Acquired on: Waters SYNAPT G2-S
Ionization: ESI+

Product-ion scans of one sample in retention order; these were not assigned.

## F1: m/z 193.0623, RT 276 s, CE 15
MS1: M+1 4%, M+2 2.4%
```text
107.051[0.42]
110.978[0.63]
111.993[0.60]
113.942[0.44]
114.943[0.42]
117.068[0.31]
121.046[1.00]
128.061[0.27]
135.045[0.60]
152.059[0.16]
152.066[0.87]
152.985[0.29]
153.055[0.40]
154.992[0.46]
159.958[0.42]
165.066[0.42]
166.074[0.50]
167.084[0.38]
178.045[0.27]
178.075[0.62]
179.085[0.67]
```

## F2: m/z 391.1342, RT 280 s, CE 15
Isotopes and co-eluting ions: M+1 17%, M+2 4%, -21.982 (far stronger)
```text
144.988[0.12]
149.023[0.22]
154.063[0.24]
157.064[0.08]
167.005[0.10]
174.005[0.14]
178.065[0.08]
178.086[0.07]
179.850[0.10]
187.114[0.11]
197.079[0.15]
197.083[0.29]
198.083[0.08]
203.069[0.09]
204.076[0.08]
215.100[0.16]
215.116[0.09]
215.144[0.07]
261.109[0.12]
273.103[0.07]
275.001[0.19]
275.999[0.10]
277.037[0.13]
277.296[0.09]
278.047[0.10]
286.785[0.08]
297.832[0.16]
301.323[0.11]
309.078[0.07]
312.845[0.08]
318.021[0.12]
326.016[0.09]
331.109[0.22]
349.288[0.16]
375.217[0.10]
391.135[1.00]
```

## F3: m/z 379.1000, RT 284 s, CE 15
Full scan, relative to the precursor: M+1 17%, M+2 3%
```text
109.063[0.39]
118.033[0.34]
119.046[0.29]
137.044[0.34]
145.066[0.53]
153.989[0.42]
154.084[0.35]
155.004[0.48]
159.116[1.00]
161.094[0.65]
167.087[0.29]
182.106[0.47]
191.129[0.47]
199.149[0.32]
201.037[0.44]
203.072[0.60]
205.092[0.87]
207.112[0.29]
209.066[0.76]
213.127[0.42]
215.054[0.32]
217.036[0.82]
225.088[0.34]
250.029[0.31]
261.124[0.52]
262.045[0.31]
277.061[0.61]
278.069[0.31]
280.833[0.76]
285.183[0.32]
292.185[0.58]
295.091[0.37]
311.247[0.37]
316.971[0.58]
354.018[0.39]
355.278[0.35]
```

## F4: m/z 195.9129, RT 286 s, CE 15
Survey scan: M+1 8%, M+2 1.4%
```text
108.961[0.68]
113.963[0.55]
117.069[0.63]
131.048[0.41]
136.047[0.46]
138.965[0.83]
150.130[0.37]
156.044[0.71]
156.095[0.46]
156.978[0.66]
173.084[1.00]
177.908[0.66]
181.064[0.58]
```

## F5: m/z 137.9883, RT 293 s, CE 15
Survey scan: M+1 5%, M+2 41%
```text
137.077[1.00]
138.056[0.96]
```

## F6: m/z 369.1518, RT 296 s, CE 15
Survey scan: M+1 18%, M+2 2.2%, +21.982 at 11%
```text
105.072[0.47]
111.093[0.46]
134.162[0.54]
138.971[0.53]
139.916[0.43]
173.973[0.70]
193.119[1.00]
193.803[0.97]
205.103[0.62]
217.033[0.85]
221.086[0.57]
240.114[0.41]
240.903[0.62]
247.976[0.45]
251.806[0.39]
257.764[0.43]
258.020[0.55]
260.040[0.53]
270.306[0.72]
270.953[0.43]
283.924[0.54]
286.740[0.41]
287.044[0.43]
287.915[0.39]
292.063[0.39]
305.207[0.39]
306.962[0.47]
330.351[0.50]
336.220[0.41]
341.923[0.41]
342.363[0.69]
346.115[0.45]
354.014[0.46]
355.369[0.45]
361.821[0.58]
369.157[0.99]
```

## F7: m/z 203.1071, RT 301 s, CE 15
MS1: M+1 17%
```text
107.050[0.47]
114.961[0.76]
119.049[0.53]
128.062[1.00]
129.066[0.42]
132.083[0.56]
143.086[0.51]
144.058[0.78]
145.100[0.36]
145.982[0.41]
146.076[0.42]
147.069[0.82]
148.182[0.68]
154.034[0.40]
160.091[0.87]
161.127[0.33]
169.080[0.71]
178.078[0.42]
186.068[0.42]
187.114[0.33]
192.134[0.38]
203.107[0.23]
```

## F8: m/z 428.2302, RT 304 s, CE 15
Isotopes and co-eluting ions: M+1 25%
```text
116.019[0.28]
117.071[0.22]
126.949[0.20]
127.094[0.19]
136.124[0.26]
145.025[0.18]
147.009[0.38]
184.006[0.17]
191.047[0.17]
196.919[0.58]
197.901[0.41]
201.993[0.24]
202.987[0.17]
205.097[0.17]
215.148[0.19]
227.039[0.33]
247.007[0.19]
253.141[0.41]
254.079[0.30]
255.157[1.00]
260.059[0.18]
265.806[0.33]
297.097[0.26]
304.082[0.30]
305.092[0.24]
309.025[0.24]
310.150[0.19]
320.915[0.17]
321.211[0.20]
324.069[0.32]
325.148[0.39]
336.950[0.25]
345.107[0.32]
368.004[0.28]
369.937[0.19]
428.230[0.90]
```

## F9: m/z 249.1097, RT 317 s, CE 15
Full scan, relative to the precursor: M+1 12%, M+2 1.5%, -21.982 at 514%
```text
109.984[0.11]
116.935[0.12]
125.070[0.09]
128.064[0.07]
129.073[0.12]
130.906[0.09]
132.904[0.58]
137.973[0.06]
145.084[0.06]
148.095[0.06]
148.922[0.08]
149.907[1.00]
149.919[0.18]
150.914[0.45]
152.080[0.12]
161.046[0.09]
161.095[0.06]
163.008[0.13]
165.066[0.07]
167.917[0.15]
168.924[0.08]
171.861[0.07]
174.041[0.06]
178.909[0.17]
189.940[0.23]
191.936[0.10]
192.069[0.06]
203.113[0.06]
204.092[0.14]
208.046[0.07]
211.065[0.09]
225.137[0.14]
232.095[0.07]
235.070[0.09]
```

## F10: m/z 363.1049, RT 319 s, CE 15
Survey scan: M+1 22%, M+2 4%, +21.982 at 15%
```text
122.979[0.37]
124.902[0.34]
129.137[0.61]
134.944[0.33]
140.091[0.42]
142.076[0.34]
143.086[0.43]
143.904[0.33]
144.000[0.41]
145.941[0.43]
159.010[0.38]
166.010[0.38]
169.096[0.34]
172.998[0.38]
178.184[0.53]
186.194[0.40]
205.059[0.43]
209.911[0.35]
234.287[0.38]
252.177[0.34]
269.930[0.35]
279.862[0.34]
284.088[0.34]
286.308[0.33]
289.000[0.43]
306.675[0.33]
307.861[0.42]
317.174[0.33]
318.871[0.37]
320.689[0.36]
325.675[0.37]
326.237[1.00]
332.101[0.57]
342.046[0.41]
347.144[0.37]
349.663[0.34]
```

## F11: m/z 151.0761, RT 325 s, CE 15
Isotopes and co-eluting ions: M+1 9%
```text
103.056[0.37]
105.072[0.07]
107.051[0.15]
108.058[1.00]
109.059[0.27]
115.054[0.13]
123.081[0.80]
124.085[0.12]
125.089[0.15]
133.062[0.10]
151.077[0.63]
```

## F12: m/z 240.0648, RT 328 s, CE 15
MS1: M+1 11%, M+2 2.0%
```text
109.077[0.51]
110.977[0.56]
115.052[0.43]
116.061[0.34]
130.075[1.00]
131.085[0.60]
136.008[0.34]
137.029[0.34]
151.008[0.34]
154.032[0.56]
155.089[0.63]
156.973[0.65]
165.073[0.81]
167.880[0.47]
169.208[0.36]
170.061[0.65]
177.060[0.43]
177.148[0.36]
179.228[0.38]
183.096[0.34]
184.976[0.43]
201.069[0.34]
216.991[0.58]
227.010[0.34]
227.954[0.34]
```

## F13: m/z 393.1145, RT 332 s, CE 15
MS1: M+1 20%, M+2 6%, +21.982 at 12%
```text
100.132[0.27]
105.069[0.40]
121.101[0.31]
123.047[0.34]
141.039[0.30]
141.069[0.34]
143.031[0.27]
149.099[0.28]
154.053[0.48]
190.072[0.39]
201.074[0.48]
201.167[0.28]
213.167[0.39]
215.079[0.52]
217.085[1.00]
219.050[0.31]
220.133[0.28]
229.017[0.30]
231.992[0.33]
232.919[0.30]
253.194[0.34]
268.163[0.34]
269.997[0.30]
277.061[0.46]
284.127[0.39]
287.116[0.48]
295.854[0.75]
307.161[0.30]
308.051[0.45]
309.033[0.33]
313.108[0.37]
316.154[0.39]
329.110[0.28]
349.163[0.43]
375.176[0.61]
377.778[0.55]
```

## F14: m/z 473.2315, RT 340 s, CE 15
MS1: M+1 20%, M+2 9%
```text
108.081[0.25]
125.060[0.18]
145.107[0.22]
149.131[0.15]
164.039[0.15]
184.066[0.23]
189.991[0.16]
197.081[0.21]
218.930[0.18]
222.763[0.14]
236.973[0.25]
251.124[0.14]
254.165[0.20]
256.068[0.14]
279.043[0.16]
285.753[0.22]
296.188[0.17]
298.139[0.20]
299.017[0.15]
301.140[0.14]
311.161[0.16]
316.160[0.14]
320.057[0.19]
332.924[0.30]
338.022[0.26]
347.111[0.19]
357.816[0.15]
389.938[0.16]
393.690[0.16]
399.305[0.22]
407.474[0.18]
422.695[0.17]
439.488[0.19]
446.254[0.16]
469.411[0.15]
473.231[1.00]
```

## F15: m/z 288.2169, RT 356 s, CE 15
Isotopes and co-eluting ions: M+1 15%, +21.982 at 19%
```text
100.022[0.43]
108.087[0.44]
109.102[0.49]
123.119[0.44]
137.024[0.43]
140.068[0.39]
142.947[0.65]
145.101[0.48]
145.106[0.48]
145.126[0.47]
146.191[0.43]
147.910[0.69]
154.011[0.41]
154.951[0.49]
167.936[0.49]
179.954[0.39]
185.065[0.60]
187.798[0.42]
189.857[0.44]
194.109[0.42]
197.882[0.85]
204.077[0.88]
209.942[0.68]
216.865[0.41]
223.793[1.00]
229.142[0.89]
229.255[0.51]
232.837[0.52]
234.033[0.57]
241.014[0.69]
241.085[0.77]
243.103[0.51]
247.086[0.46]
250.243[0.46]
273.813[0.48]
276.707[0.55]
```

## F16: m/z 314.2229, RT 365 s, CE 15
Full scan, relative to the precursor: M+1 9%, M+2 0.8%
```text
110.071[0.03]
112.956[0.03]
117.070[0.03]
119.084[0.03]
123.118[0.74]
124.121[1.00]
125.124[0.12]
134.103[0.04]
134.107[0.05]
144.103[0.21]
145.106[0.24]
146.105[0.07]
151.111[0.15]
152.115[0.07]
153.071[0.04]
158.096[0.03]
161.059[0.03]
161.135[0.03]
167.090[0.03]
170.125[0.03]
173.098[0.04]
174.097[0.03]
180.094[0.03]
193.103[0.04]
201.132[0.03]
214.145[0.03]
233.901[0.03]
241.267[0.03]
253.143[0.10]
254.147[0.27]
255.147[0.05]
256.155[0.04]
264.798[0.03]
276.040[0.03]
310.690[0.03]
314.223[0.24]
```

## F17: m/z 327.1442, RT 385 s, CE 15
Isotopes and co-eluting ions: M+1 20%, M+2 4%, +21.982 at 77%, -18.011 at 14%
```text
105.033[0.31]
105.071[0.38]
105.914[0.50]
107.005[0.33]
111.863[0.34]
114.090[0.39]
119.086[0.74]
131.049[0.63]
131.087[0.41]
133.102[0.43]
141.017[0.35]
143.084[0.40]
143.917[0.34]
143.970[0.32]
144.903[0.37]
147.188[0.30]
157.099[0.42]
157.845[0.54]
162.976[0.41]
166.859[0.37]
169.029[0.34]
171.194[0.42]
189.847[1.00]
191.782[0.39]
196.961[0.37]
205.070[0.39]
233.273[0.35]
254.154[0.39]
271.212[0.37]
282.094[0.30]
286.863[0.35]
293.989[0.46]
297.897[0.30]
313.202[0.35]
321.900[0.38]
324.997[0.31]
```

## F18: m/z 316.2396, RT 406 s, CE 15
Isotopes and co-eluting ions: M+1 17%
```text
105.071[0.68]
107.087[0.32]
109.104[0.77]
110.107[0.45]
115.053[0.73]
115.060[0.46]
116.058[0.40]
128.072[0.34]
135.080[0.41]
143.084[0.89]
144.100[0.60]
145.102[1.00]
146.109[0.41]
157.100[0.50]
165.093[0.33]
181.094[0.37]
185.095[0.39]
185.132[0.79]
187.114[0.53]
187.153[0.33]
191.100[0.36]
201.059[0.34]
209.132[0.65]
210.140[0.39]
211.085[0.63]
212.095[0.69]
225.163[0.34]
227.121[0.59]
228.124[0.70]
239.085[0.54]
241.097[0.58]
241.131[0.38]
255.117[0.66]
262.074[0.50]
288.210[0.41]
316.237[0.44]
```

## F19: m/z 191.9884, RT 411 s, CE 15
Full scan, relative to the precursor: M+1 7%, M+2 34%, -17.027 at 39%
```text
106.063[0.29]
111.000[1.00]
112.997[0.47]
113.998[0.13]
115.023[0.20]
115.057[0.30]
133.014[0.19]
133.102[0.37]
138.068[0.12]
165.072[0.11]
167.079[0.20]
183.960[0.32]
190.079[0.25]
```

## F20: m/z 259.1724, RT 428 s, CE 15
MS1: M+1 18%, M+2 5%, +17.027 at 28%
```text
105.034[0.57]
105.067[0.90]
117.053[0.48]
119.087[0.71]
121.101[0.38]
131.050[0.43]
132.080[0.50]
133.074[0.81]
136.932[0.93]
142.075[0.43]
145.076[0.43]
145.098[0.34]
145.103[0.60]
160.079[0.43]
168.086[0.36]
172.094[1.00]
178.080[0.38]
185.005[0.40]
189.103[0.52]
196.974[0.71]
199.170[0.93]
201.091[0.36]
201.164[0.52]
211.834[0.36]
216.098[0.83]
217.119[0.48]
219.118[0.74]
228.085[0.43]
238.991[0.95]
240.136[0.55]
```

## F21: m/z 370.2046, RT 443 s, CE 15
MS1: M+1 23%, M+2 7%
```text
105.068[0.15]
105.072[0.57]
106.065[0.19]
111.029[0.19]
116.073[0.25]
130.067[0.18]
132.012[1.00]
133.103[0.42]
134.025[0.30]
137.041[0.26]
171.119[0.24]
189.166[0.16]
205.183[0.15]
206.188[0.29]
221.140[0.17]
222.101[0.27]
222.139[0.15]
239.182[0.21]
253.199[0.18]
264.185[0.19]
265.163[0.21]
266.213[0.17]
269.119[0.15]
279.207[0.14]
309.204[0.14]
310.180[0.52]
311.185[0.20]
311.200[0.19]
324.197[0.54]
324.208[0.30]
325.201[0.18]
327.153[0.14]
343.095[0.19]
358.039[0.20]
360.732[0.15]
370.204[0.32]
```

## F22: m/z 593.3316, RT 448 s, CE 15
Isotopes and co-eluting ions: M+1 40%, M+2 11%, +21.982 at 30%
```text
138.054[0.71]
147.938[0.76]
162.091[0.48]
163.034[0.51]
180.105[0.68]
186.973[0.56]
188.104[0.78]
193.082[0.51]
201.167[0.54]
212.039[0.59]
255.066[0.85]
267.047[0.98]
275.712[0.51]
298.109[0.51]
303.165[0.46]
319.158[0.49]
343.172[0.59]
348.813[0.80]
372.132[1.00]
379.040[0.56]
381.323[0.88]
396.234[0.68]
419.279[0.76]
426.265[0.85]
438.174[0.49]
438.211[0.54]
461.075[0.56]
462.805[0.63]
468.174[0.63]
471.291[0.51]
509.099[0.76]
519.300[0.54]
529.140[0.95]
537.306[0.46]
553.232[0.49]
559.925[0.63]
```

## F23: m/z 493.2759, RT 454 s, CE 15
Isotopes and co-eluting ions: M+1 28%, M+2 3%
```text
113.097[0.04]
115.020[0.02]
141.015[0.02]
142.077[0.02]
157.025[0.03]
159.169[0.02]
175.149[0.03]
180.868[0.04]
217.037[0.04]
219.167[0.02]
229.070[0.02]
230.952[0.02]
252.064[0.02]
254.251[0.03]
255.101[0.03]
260.073[0.03]
267.139[0.02]
305.051[0.02]
317.217[0.02]
319.225[0.02]
320.205[0.02]
372.798[0.02]
378.313[0.02]
386.806[0.02]
435.269[0.12]
435.283[0.03]
436.189[0.03]
436.277[0.03]
452.427[0.05]
465.221[0.03]
475.258[0.18]
475.269[0.05]
476.272[0.04]
477.216[0.02]
487.387[0.02]
493.277[1.00]
```

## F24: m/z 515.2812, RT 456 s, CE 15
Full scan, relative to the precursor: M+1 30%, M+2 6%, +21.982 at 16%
```text
212.166[0.56]
219.213[0.66]
220.021[0.54]
220.060[0.37]
233.018[0.44]
241.017[0.44]
262.111[0.49]
263.122[0.37]
265.100[0.54]
281.150[0.63]
294.884[0.68]
296.812[0.63]
321.183[0.41]
325.052[0.34]
325.888[0.85]
339.246[0.41]
340.257[1.00]
341.211[0.76]
343.185[0.66]
385.175[0.46]
395.237[0.51]
456.109[0.66]
474.009[0.59]
481.112[0.85]
```

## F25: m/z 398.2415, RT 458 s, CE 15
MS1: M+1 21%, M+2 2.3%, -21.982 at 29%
```text
398.242[1.00]
```

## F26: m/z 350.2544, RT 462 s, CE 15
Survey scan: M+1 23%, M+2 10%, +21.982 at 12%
```text
105.869[0.47]
109.898[0.51]
115.057[0.61]
119.039[0.35]
137.897[0.58]
140.072[0.42]
146.826[0.47]
147.088[0.39]
147.148[0.43]
150.132[0.38]
151.169[1.00]
160.094[0.53]
179.132[0.60]
191.779[0.39]
192.218[0.44]
208.765[0.42]
221.886[0.38]
225.774[0.46]
235.257[0.47]
241.299[0.38]
260.040[0.56]
270.752[0.54]
281.114[0.38]
281.701[0.49]
282.982[0.36]
293.693[0.36]
295.059[0.40]
297.302[0.46]
307.811[0.50]
321.691[0.42]
322.258[0.44]
322.661[0.39]
327.350[0.54]
338.038[0.71]
342.954[0.36]
343.947[0.39]
```

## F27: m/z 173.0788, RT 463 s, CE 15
```text
125.975[0.54]
130.065[0.50]
132.080[1.00]
```

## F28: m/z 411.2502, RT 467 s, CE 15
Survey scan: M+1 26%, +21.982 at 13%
```text
105.073[0.06]
109.060[0.05]
117.925[0.05]
123.115[0.04]
141.071[0.04]
144.096[0.07]
155.000[0.04]
156.891[0.08]
157.099[0.05]
186.910[0.05]
199.151[0.07]
217.155[0.08]
231.246[0.04]
246.216[0.07]
261.049[0.05]
280.762[0.05]
288.089[0.06]
300.757[0.09]
327.218[0.07]
330.890[0.04]
333.239[0.04]
333.792[0.06]
341.240[0.10]
346.741[0.04]
350.773[0.10]
356.775[0.06]
356.982[0.05]
368.369[0.08]
369.229[0.05]
379.109[0.06]
386.781[0.05]
405.761[0.06]
411.251[1.00]
```

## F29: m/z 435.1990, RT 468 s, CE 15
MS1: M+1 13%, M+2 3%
```text
104.073[0.48]
164.991[0.45]
177.057[0.55]
184.883[0.48]
188.947[0.87]
207.125[0.48]
216.041[0.71]
225.104[0.90]
229.159[0.64]
249.148[0.55]
275.227[0.81]
315.219[0.68]
321.937[0.77]
322.202[0.97]
326.837[0.68]
378.777[0.87]
403.026[0.71]
410.096[0.65]
413.439[1.00]
421.483[0.71]
```

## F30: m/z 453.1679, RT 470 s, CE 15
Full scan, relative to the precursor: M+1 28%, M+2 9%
```text
107.871[0.17]
112.065[0.21]
112.965[0.18]
114.859[0.17]
126.873[0.25]
133.868[0.22]
150.197[0.17]
150.938[0.24]
169.998[0.18]
175.083[0.18]
208.142[0.19]
217.245[0.24]
220.015[0.19]
223.066[0.19]
242.101[0.17]
250.120[0.17]
254.858[0.20]
273.082[0.18]
281.144[0.31]
281.151[1.00]
285.023[0.23]
287.014[0.17]
295.218[0.25]
305.928[0.31]
322.309[0.18]
328.289[0.24]
333.739[0.18]
350.176[0.25]
368.762[0.21]
399.437[0.22]
410.008[0.18]
413.266[0.23]
417.168[0.20]
430.467[0.25]
446.475[0.18]
453.167[0.61]
```

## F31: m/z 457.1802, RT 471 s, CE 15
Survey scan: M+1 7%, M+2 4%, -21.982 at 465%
```text
128.952[0.18]
145.104[0.21]
156.041[0.24]
161.133[0.18]
184.887[0.21]
185.062[0.33]
197.077[0.19]
213.123[0.25]
227.234[0.34]
227.284[0.24]
246.877[0.22]
249.840[0.21]
253.185[0.30]
266.863[0.31]
275.106[0.18]
281.145[1.00]
296.891[0.29]
300.696[0.16]
313.684[0.32]
323.126[0.23]
324.793[0.26]
329.017[0.33]
340.143[0.20]
344.372[0.18]
350.430[0.21]
372.941[0.22]
376.761[0.15]
379.163[0.29]
388.233[0.15]
417.324[0.16]
419.203[0.16]
439.296[0.40]
442.296[0.32]
```

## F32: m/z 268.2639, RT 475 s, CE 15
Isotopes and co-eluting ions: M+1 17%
```text
105.070[0.56]
109.007[0.44]
115.054[0.38]
144.982[0.76]
150.912[0.54]
151.006[0.59]
153.092[0.49]
173.032[0.72]
181.067[0.46]
213.090[0.62]
214.101[1.00]
248.128[0.38]
265.743[0.41]
268.264[0.80]
```

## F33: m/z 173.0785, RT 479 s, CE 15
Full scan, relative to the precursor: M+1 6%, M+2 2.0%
```text
105.069[0.34]
119.060[0.32]
132.069[1.00]
133.076[0.24]
155.987[0.46]
156.082[0.31]
158.202[0.25]
162.147[0.28]
```

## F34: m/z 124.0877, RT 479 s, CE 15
```text
124.094[1.00]
```

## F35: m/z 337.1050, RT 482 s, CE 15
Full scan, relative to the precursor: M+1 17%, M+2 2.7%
```text
103.082[0.06]
111.002[0.06]
122.995[0.06]
126.826[0.08]
127.952[0.09]
135.928[0.07]
144.152[0.07]
161.019[0.07]
167.054[0.10]
178.151[0.09]
180.896[0.08]
201.001[0.09]
209.876[0.08]
213.819[0.11]
250.838[0.08]
261.989[0.09]
264.796[0.12]
271.303[0.06]
279.058[0.07]
279.955[0.11]
282.033[0.07]
286.201[0.11]
286.749[0.09]
287.225[0.08]
292.890[0.07]
293.695[0.06]
296.756[0.12]
298.150[0.08]
299.772[0.06]
303.092[0.06]
314.718[0.08]
323.098[0.09]
326.169[0.09]
327.692[0.08]
328.063[0.06]
337.103[1.00]
```

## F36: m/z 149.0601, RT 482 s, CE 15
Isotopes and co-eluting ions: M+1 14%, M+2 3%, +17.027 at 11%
```text
108.042[0.51]
108.298[1.00]
124.199[0.51]
133.059[0.83]
146.410[0.54]
```

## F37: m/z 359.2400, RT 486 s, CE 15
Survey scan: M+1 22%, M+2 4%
```text
110.116[0.01]
112.981[0.01]
115.971[0.01]
131.088[0.01]
169.010[0.02]
170.983[0.01]
172.068[0.01]
186.191[0.01]
190.094[0.01]
198.775[0.01]
214.147[0.01]
231.145[0.01]
231.158[0.02]
234.913[0.02]
243.221[0.01]
252.174[0.01]
253.864[0.01]
275.232[0.01]
287.140[0.01]
290.266[0.01]
305.218[0.02]
306.099[0.03]
307.217[0.01]
309.915[0.01]
314.920[0.01]
316.247[0.01]
319.948[0.01]
322.843[0.01]
333.764[0.01]
334.899[0.01]
338.002[0.01]
339.268[0.01]
339.837[0.02]
344.780[0.02]
350.279[0.01]
359.241[1.00]
```

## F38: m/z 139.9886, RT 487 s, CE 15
```text
125.103[0.58]
135.583[1.00]
137.658[0.81]
```

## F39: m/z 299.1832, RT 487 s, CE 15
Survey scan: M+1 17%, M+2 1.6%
```text
143.049[0.73]
164.921[0.54]
164.984[0.54]
166.986[0.51]
167.088[0.81]
185.101[1.00]
241.047[0.46]
253.183[0.51]
259.012[0.57]
267.015[0.68]
284.873[0.49]
```

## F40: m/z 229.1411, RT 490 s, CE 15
```text
104.993[0.65]
105.036[0.77]
108.061[0.40]
112.133[0.37]
115.057[0.38]
125.058[0.51]
127.923[0.48]
130.842[0.50]
132.905[0.42]
135.074[0.37]
137.154[0.52]
140.061[0.52]
144.081[0.63]
146.102[0.79]
159.060[0.65]
159.884[1.00]
160.988[0.46]
161.071[0.38]
162.091[0.38]
162.896[0.56]
166.864[0.88]
175.963[0.40]
180.926[0.35]
181.915[0.38]
182.809[0.60]
185.151[0.37]
190.112[0.38]
192.006[0.38]
198.930[0.48]
199.091[0.42]
202.141[0.44]
206.880[0.35]
214.036[0.37]
215.760[0.56]
215.862[0.37]
219.893[0.44]
```
